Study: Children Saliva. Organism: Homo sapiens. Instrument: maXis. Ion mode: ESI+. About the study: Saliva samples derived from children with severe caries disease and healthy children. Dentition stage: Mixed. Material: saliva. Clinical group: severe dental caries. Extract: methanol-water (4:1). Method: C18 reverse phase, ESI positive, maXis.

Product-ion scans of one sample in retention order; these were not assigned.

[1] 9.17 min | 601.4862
164.982 : 0.052, 179.002 : 0.227, 180.002 : 0.068, 194.995 : 0.099, 197.014 : 0.087, 213.009 : 0.127, 228.999 : 0.130, 249.081 : 0.057, 297.092 : 0.052, 531.407 : 0.174, 532.412 : 0.079, 583.420 : 0.139, 599.437 : 0.049, 601.484 : 1.000

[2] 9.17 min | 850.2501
281.048 : 0.197, 299.060 : 0.159, 341.019 : 0.332, 355.076 : 1.000, 356.069 : 0.374, 371.100 : 0.600, 372.108 : 0.171, 373.094 : 0.134, 429.090 : 0.330, 430.085 : 0.143, 445.122 : 0.332, 519.137 : 0.143, 808.002 : 0.893, 809.000 : 0.246

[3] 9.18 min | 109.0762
98.950 : 0.233, 109.078 : 1.000

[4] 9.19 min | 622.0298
249.929 : 0.042, 261.218 : 0.052, 290.926 : 0.075, 311.939 : 0.045, 313.175 : 0.058, 354.956 : 0.057, 393.975 : 0.125, 477.985 : 0.053, 540.002 : 0.046, 553.389 : 0.079, 554.400 : 0.058, 555.380 : 0.042, 558.027 : 0.062, 622.030 : 1.000

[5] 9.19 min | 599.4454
164.984 : 0.525, 178.999 : 1.000, 197.009 : 0.644, 210.986 : 0.215, 213.004 : 0.209, 281.105 : 0.204, 289.091 : 0.305, 401.221 : 0.452, 471.300 : 0.667, 527.362 : 0.953, 531.408 : 0.993, 532.411 : 0.293, 583.430 : 0.906, 584.431 : 0.243

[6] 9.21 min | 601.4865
166.983 : 0.056, 178.998 : 0.192, 194.993 : 0.245, 213.002 : 0.046, 214.988 : 0.077, 228.997 : 0.065, 249.082 : 0.066, 267.093 : 0.079, 359.173 : 0.056, 471.305 : 0.060, 581.414 : 0.056, 583.424 : 0.056, 599.431 : 0.110, 601.486 : 1.000

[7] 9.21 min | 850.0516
264.272 : 0.094, 297.932 : 0.066, 315.989 : 0.077, 317.925 : 0.063, 319.935 : 0.093, 360.928 : 0.070, 447.314 : 0.081, 543.947 : 0.106, 591.955 : 0.070, 675.978 : 0.069, 807.996 : 1.000, 809.010 : 0.162, 810.951 : 0.063, 847.926 : 0.083

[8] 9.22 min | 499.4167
109.070 : 0.153, 111.119 : 0.328, 124.122 : 0.182, 125.133 : 0.282, 153.005 : 0.182, 153.146 : 0.155, 241.197 : 0.222, 245.226 : 0.174, 291.196 : 0.157, 391.308 : 0.155, 434.458 : 0.199, 475.401 : 0.506, 497.429 : 0.165, 499.412 : 1.000

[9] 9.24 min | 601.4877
178.999 : 0.323, 194.993 : 0.104, 196.975 : 0.093, 197.009 : 0.137, 213.006 : 0.157, 214.983 : 0.086, 220.035 : 0.072, 228.998 : 0.082, 229.998 : 0.072, 281.105 : 0.114, 401.217 : 0.071, 599.416 : 0.106, 599.438 : 0.113, 601.486 : 1.000

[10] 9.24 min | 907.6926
178.997 : 0.255, 307.208 : 0.136, 433.297 : 1.000, 434.300 : 0.286, 435.304 : 0.147, 475.407 : 0.141, 476.406 : 0.155, 577.387 : 0.121, 601.487 : 0.909, 602.484 : 0.667, 603.490 : 0.272, 745.589 : 0.279, 746.599 : 0.122, 889.686 : 0.157

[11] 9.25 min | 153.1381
119.084 : 0.093, 125.081 : 0.101, 153.141 : 1.000

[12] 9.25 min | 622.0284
267.935 : 0.035, 269.992 : 0.042, 311.956 : 0.035, 314.944 : 0.037, 378.386 : 0.043, 393.959 : 0.036, 455.946 : 0.046, 475.994 : 0.071, 477.984 : 0.055, 538.010 : 0.036, 560.013 : 0.040, 619.794 : 0.035, 620.425 : 0.041, 622.026 : 1.000

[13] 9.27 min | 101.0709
100.074 : 0.075, 100.112 : 0.134, 101.048 : 0.172, 101.071 : 1.000, 101.118 : 0.089

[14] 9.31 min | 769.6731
164.985 : 0.045, 179.000 : 0.090, 179.998 : 0.027, 180.983 : 0.034, 194.994 : 0.095, 195.999 : 0.029, 197.011 : 0.024, 198.991 : 0.021, 210.992 : 0.036, 214.986 : 0.031, 229.003 : 0.038, 269.090 : 0.019, 449.286 : 0.027, 769.675 : 1.000

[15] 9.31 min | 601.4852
164.989 : 0.249, 179.000 : 0.252, 180.976 : 0.084, 194.995 : 0.321, 196.989 : 0.124, 197.013 : 0.104, 198.993 : 0.137, 211.001 : 0.065, 249.083 : 0.096, 251.081 : 0.062, 267.092 : 0.072, 281.103 : 0.107, 599.532 : 0.064, 601.487 : 1.000

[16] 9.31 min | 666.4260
121.014 : 0.281, 327.077 : 0.741, 383.137 : 0.231, 439.197 : 0.524, 440.208 : 0.253, 495.263 : 0.672, 496.264 : 0.281, 551.321 : 0.571, 607.385 : 1.000, 608.396 : 0.911, 609.389 : 0.437, 662.709 : 0.235, 663.162 : 0.227, 663.453 : 0.269

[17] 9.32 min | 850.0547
139.115 : 0.093, 264.271 : 0.119, 337.215 : 0.105, 445.153 : 0.089, 471.961 : 0.157, 563.964 : 0.148, 591.652 : 0.099, 656.004 : 0.093, 675.976 : 0.085, 693.471 : 0.087, 808.001 : 1.000, 809.005 : 0.222, 838.573 : 0.090, 848.017 : 0.112

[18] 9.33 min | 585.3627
238.159 : 0.047, 263.196 : 0.057, 295.166 : 0.072, 312.171 : 0.084, 313.179 : 0.357, 314.182 : 0.083, 321.201 : 0.044, 335.280 : 0.044, 345.151 : 0.204, 346.157 : 0.128, 360.212 : 0.033, 471.292 : 0.059, 583.427 : 0.097, 585.359 : 1.000

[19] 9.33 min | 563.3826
97.099 : 0.078, 99.114 : 0.080, 102.984 : 0.176, 111.118 : 0.060, 120.995 : 1.000, 121.023 : 0.055, 122.993 : 0.059, 167.182 : 0.190, 282.277 : 0.060, 289.183 : 0.205, 290.187 : 0.077, 309.327 : 0.102, 310.305 : 0.147, 501.439 : 0.108

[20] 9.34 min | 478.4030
82.988 : 0.896, 200.235 : 0.137, 213.007 : 0.173, 226.215 : 0.225, 235.173 : 0.322, 251.177 : 0.483, 257.227 : 0.152, 299.093 : 0.161, 323.283 : 0.222, 393.345 : 0.155, 419.359 : 1.000, 420.390 : 0.264, 443.476 : 0.258, 461.405 : 0.143

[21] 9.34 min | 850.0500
125.082 : 0.103, 166.957 : 0.094, 211.040 : 0.072, 225.038 : 0.069, 236.956 : 0.075, 243.018 : 0.075, 383.937 : 0.063, 551.512 : 0.072, 675.986 : 0.095, 807.916 : 0.069, 808.001 : 1.000, 809.023 : 0.138, 828.633 : 0.067, 850.044 : 0.213

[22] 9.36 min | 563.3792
97.098 : 0.136, 111.119 : 0.203, 120.998 : 1.000, 122.990 : 0.156, 167.183 : 0.145, 282.278 : 0.347, 289.184 : 0.759, 290.185 : 0.127, 310.313 : 0.122, 501.458 : 0.086, 503.457 : 0.129, 542.468 : 0.104, 560.489 : 0.131, 563.382 : 0.123

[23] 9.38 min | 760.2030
207.034 : 0.291, 223.064 : 0.327, 225.043 : 0.204, 266.998 : 0.325, 281.050 : 0.524, 285.006 : 0.196, 299.063 : 0.478, 341.015 : 0.197, 355.069 : 0.705, 356.072 : 0.266, 357.067 : 0.203, 371.100 : 1.000, 373.094 : 0.198, 760.196 : 0.577

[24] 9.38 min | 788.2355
163.071 : 0.092, 179.999 : 0.114, 194.993 : 0.168, 197.018 : 0.104, 207.042 : 0.118, 250.957 : 0.115, 342.111 : 0.092, 371.102 : 0.165, 432.195 : 0.092, 505.107 : 0.094, 532.778 : 0.103, 723.445 : 0.080, 785.660 : 0.100, 788.235 : 1.000

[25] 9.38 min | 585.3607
124.086 : 0.176, 140.005 : 0.163, 282.280 : 0.188, 287.168 : 0.165, 313.177 : 0.287, 362.203 : 0.178, 418.245 : 0.410, 419.253 : 0.295, 474.309 : 0.745, 475.319 : 0.266, 530.371 : 0.174, 531.374 : 0.239, 583.323 : 0.155, 585.360 : 1.000

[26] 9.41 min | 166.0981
107.064 : 0.421, 107.084 : 0.662, 124.086 : 1.000, 125.089 : 0.469, 149.082 : 0.690, 150.103 : 0.414

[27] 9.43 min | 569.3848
124.092 : 0.152, 125.135 : 0.156, 182.161 : 0.098, 265.202 : 0.115, 277.173 : 0.101, 297.147 : 0.127, 325.164 : 0.092, 343.175 : 0.135, 400.054 : 0.095, 536.978 : 0.104, 541.128 : 0.095, 566.578 : 0.178, 567.649 : 0.110, 569.380 : 1.000

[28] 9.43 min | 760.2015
239.007 : 0.447, 240.007 : 0.296, 254.995 : 0.334, 267.002 : 0.479, 281.047 : 0.285, 285.014 : 0.382, 299.058 : 0.421, 339.101 : 0.275, 355.072 : 0.621, 356.064 : 0.316, 357.065 : 0.428, 371.102 : 1.000, 372.101 : 0.447, 760.205 : 0.641

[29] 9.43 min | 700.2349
207.036 : 0.165, 250.971 : 0.179, 267.010 : 0.135, 285.007 : 0.146, 297.080 : 0.392, 301.059 : 0.129, 355.068 : 1.000, 356.069 : 0.156, 371.102 : 0.458, 373.097 : 0.165, 445.115 : 0.181, 446.124 : 0.188, 645.363 : 0.783, 646.357 : 0.224

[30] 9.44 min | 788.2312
85.070 : 0.235, 213.006 : 0.242, 238.971 : 0.326, 281.063 : 0.229, 281.095 : 0.423, 281.120 : 0.271, 285.041 : 0.239, 313.173 : 0.287, 324.991 : 0.213, 359.036 : 0.216, 504.116 : 0.226, 533.381 : 0.216, 561.486 : 0.216, 788.241 : 1.000
